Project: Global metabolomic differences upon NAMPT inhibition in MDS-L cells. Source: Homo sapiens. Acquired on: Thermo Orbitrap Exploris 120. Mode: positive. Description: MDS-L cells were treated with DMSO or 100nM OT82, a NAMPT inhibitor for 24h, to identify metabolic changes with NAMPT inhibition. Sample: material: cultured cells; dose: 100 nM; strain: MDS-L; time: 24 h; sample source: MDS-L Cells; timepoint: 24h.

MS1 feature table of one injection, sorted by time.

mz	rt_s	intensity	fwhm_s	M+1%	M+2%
280.186	106	1.7e5	2	-	-
120.526	106	5.3e4	54	-	-
224.128	106	4.4e4	12	-	-
123.040	106	3.7e4	4	-	-
116.524	106	3.1e4	3	-	-
135.970	106	3.0e4	19	-	-
302.886	106	2.7e4	3	-	-
328.203	106	2.0e5	1	-	-
117.960	106	1.4e5	6	-	-
80.050	106	1.3e5	7	-	-
370.233	106	1.3e5	1	-	-
365.194	106	4.8e4	17	-	-
320.700	106	3.2e5	1	-	-
320.951	106	2.5e5	1	-	-
313.598	106	1.8e5	1	-	-
313.397	106	1.6e5	1	-	-
328.453	106	1.5e5	1	-	-
370.033	106	1.3e5	1	-	-
391.495	106	1.3e5	1	-	-
83.060	106	6.5e4	6	-	-
173.030	106	3.9e4	13	-	-
99.081	107	3.1e5	2	-	-
342.875	107	1.8e5	1	-	-
158.986	107	1.0e5	6	-	-
114.074	107	1.0e5	47	-	-
114.055	107	7.0e4	62	-	-
118.030	107	6.8e4	2	-	-
102.536	107	6.1e4	4	-	-
157.084	107	4.0e5	3	-	-
349.183	107	2.1e5	1	-	-
327.201	107	1.9e5	1	-	-
115.076	107	1.6e5	6	-	-
135.102	107	1.3e5	2	-	-
140.068	107	6.5e4	4	-	-
187.096	107	5.0e4	2	-	-
714.560	107	4.6e5	1	69	-
779.429	107	3.9e5	1	-	-
659.825	107	3.5e5	1	-	-
659.748	107	3.5e5	1	-	-
857.371	107	3.4e5	1	-	-
246.170	107	3.3e5	1	-	-
857.271	107	3.2e5	1	-	-
952.633	107	2.5e5	2	-	-
952.410	107	2.4e5	1	-	-
659.980	107	1.9e5	1	-	-
227.089	107	1.8e5	1	-	-
183.099	107	1.0e5	1	-	-
388.254	107	4.6e5	1	-	-
714.727	107	4.6e5	1	-	-
779.793	107	3.2e5	1	-	-
714.477	107	3.1e5	1	141	-
779.339	107	2.8e5	2	-	-
714.978	107	2.6e5	1	-	-
857.571	107	2.6e5	1	-	-
659.671	107	2.2e5	1	-	-
393.210	107	1.8e5	1	-	-
857.170	107	1.7e5	2	-	-
712.079	107	1.3e5	1	-	-
225.110	107	1.3e5	2	-	-
371.228	107	1.1e5	1	-	-
432.280	108	4.5e5	1	-	-
933.001	108	4.2e5	1	-	-
357.214	108	3.5e5	1	-	-
932.882	108	2.2e5	1	-	-
788.946	108	1.8e5	1	-	-
659.903	108	1.6e5	1	-	-
933.118	108	1.5e5	1	-	-
748.389	108	1.4e5	1	-	-
476.307	108	3.3e5	1	-	-
932.942	108	2.3e5	1	-	-
881.334	108	1.8e5	1	-	-
288.570	108	2.0e5	1	-	-
893.601	109	2.7e5	2	-	-
829.990	109	2.2e5	1	-	-
721.242	109	4.3e5	1	-	-
362.241	109	2.9e5	1	-	-
829.916	109	2.8e5	1	-	-
340.260	109	2.6e5	1	-	-
688.549	109	2.2e5	1	-	-
893.445	109	4.1e5	1	-	-
475.326	109	4.3e5	2	-	-
829.846	109	2.5e5	2	-	-
114.092	110	3.3e5	3	-	-
210.110	110	3.2e5	1	-	-
170.118	110	2.5e5	1	-	-
753.132	110	1.8e5	1	-	-
112.519	110	1.8e5	8	-	-
98.984	110	1.7e5	10	-	-
385.220	110	2.8e5	2	-	-
801.421	110	1.3e5	2	-	-
213.142	110	4.7e5	2	-	-
110.522	110	3.5e5	2	-	-
113.096	110	3.4e5	2	-	-
218.211	110	3.3e5	1	-	-
108.518	110	2.2e5	9	-	-
119.086	111	4.2e5	15	-	-
100.076	111	4.1e5	14	-	-
121.065	111	1.8e5	4	-	-
228.232	111	1.4e5	1	-	-
194.081	111	1.4e5	1	-	-
73.065	111	2.0e5	2	-	-
721.243	111	1.5e5	2	-	-
285.131	111	1.3e5	2	-	-
140.068	111	1.2e5	19	-	-
109.515	111	1.0e5	4	-	-
240.181	111	4.4e5	1	-	-
113.060	111	7.8e4	4	-	-
245.136	111	3.6e5	1	-	-
99.014	111	3.0e5	2	-	-
112.520	111	2.8e5	2	-	-
321.131	111	1.8e5	2	-	-
111.039	111	1.6e5	4	-	-
157.988	111	1.6e5	7	-	-
257.168	111	1.5e5	1	-	-
169.086	111	1.4e5	4	-	-
144.066	111	1.1e5	9	-	-
283.115	111	1.0e5	2	-	-
237.110	111	9.3e4	3	-	-
116.071	111	9.2e4	10	-	-
235.094	111	8.6e4	4	-	-
73.532	111	7.9e4	4	-	-
110.522	112	4.7e5	2	-	-
355.064	112	2.7e5	2	-	-
194.115	112	1.4e5	2	-	-
209.115	112	2.0e5	2	-	-
271.115	112	1.5e5	4	-	-
133.975	112	1.3e5	10	-	-
112.967	112	1.2e5	9	-	-
325.126	112	1.2e5	2	-	-
441.246	112	1.0e5	3	-	-
94.045	112	3.7e5	6	-	-
99.014	112	2.6e5	2	-	-
330.163	112	1.0e5	12	-	-
172.133	112	7.9e4	2	-	-
175.090	112	7.8e4	12	-	-
111.969	112	7.5e4	10	-	-
213.076	112	6.4e4	5	-	-
361.222	113	2.2e5	82	-	-
375.099	113	1.7e5	2	-	-
186.222	113	1.2e5	1	-	-
491.288	113	1.2e5	1	-	-
496.340	113	9.8e4	6	-	-
101.011	113	9.5e4	4	-	-
121.023	113	7.6e4	8	-	-
161.970	113	6.7e4	9	-	-
251.185	113	2.4e5	2	-	-
77.999	113	1.3e5	11	-	-
79.021	113	1.1e5	6	-	-
154.967	113	7.9e4	8	-	-
213.112	113	6.5e4	5	-	-
118.050	113	5.4e4	6	-	-
343.212	113	3.7e5	82	-	-
170.096	113	2.2e5	21	-	-
81.070	113	1.2e5	1	-	-
265.105	113	1.1e5	4	-	-
78.999	113	1.1e5	5	-	-
116.053	113	9.9e4	1	-	-
271.151	113	9.1e4	2	-	-
225.112	113	7.0e4	4	-	-
360.751	113	1.3e5	2	-	-
97.065	114	3.3e5	3	-	-
119.528	114	1.7e5	12	-	-
882.516	114	8.6e4	6	-	-
69.070	114	8.4e4	3	-	-
136.062	114	6.1e4	10	-	-
198.149	114	2.2e5	1	-	-
238.141	114	1.9e5	1	-	-
253.177	114	1.8e5	1	-	-
216.159	114	1.3e5	1	-	-
187.096	114	1.1e5	4	-	-
177.164	114	1.1e5	1	-	-
277.105	114	8.1e4	3	-	-
130.050	114	7.5e4	9	-	-
313.163	114	7.3e4	9	-	-
291.120	114	6.4e4	8	-	-
140.041	114	6.2e4	6	-	-
530.325	114	6.1e4	4	-	-
262.238	114	3.1e5	1	-	-
456.126	114	2.4e5	2	-	-
135.970	114	6.7e4	7	-	-
839.664	114	5.9e4	4	-	-
357.152	114	5.8e4	2	-	-
155.993	114	5.6e4	3	-	-
337.126	114	3.8e4	4	-	-
99.014	114	3.1e5	16	-	-
260.222	114	2.5e5	2	-	-
334.186	114	1.9e5	2	-	-
267.156	114	1.7e5	3	-	-
299.149	114	1.6e5	3	-	-
362.217	114	9.6e4	2	-	-
291.196	114	6.5e4	1	-	-
227.164	114	6.2e4	3	-	-
160.984	114	5.9e4	9	-	-
241.144	114	5.8e4	9	-	-
117.960	115	3.1e5	11	-	-
244.227	115	2.3e5	1	-	-
345.227	115	1.5e5	2	-	-
68.993	115	1.2e5	8	-	-
494.324	115	7.3e4	3	-	-
271.227	115	5.1e4	4	-	-
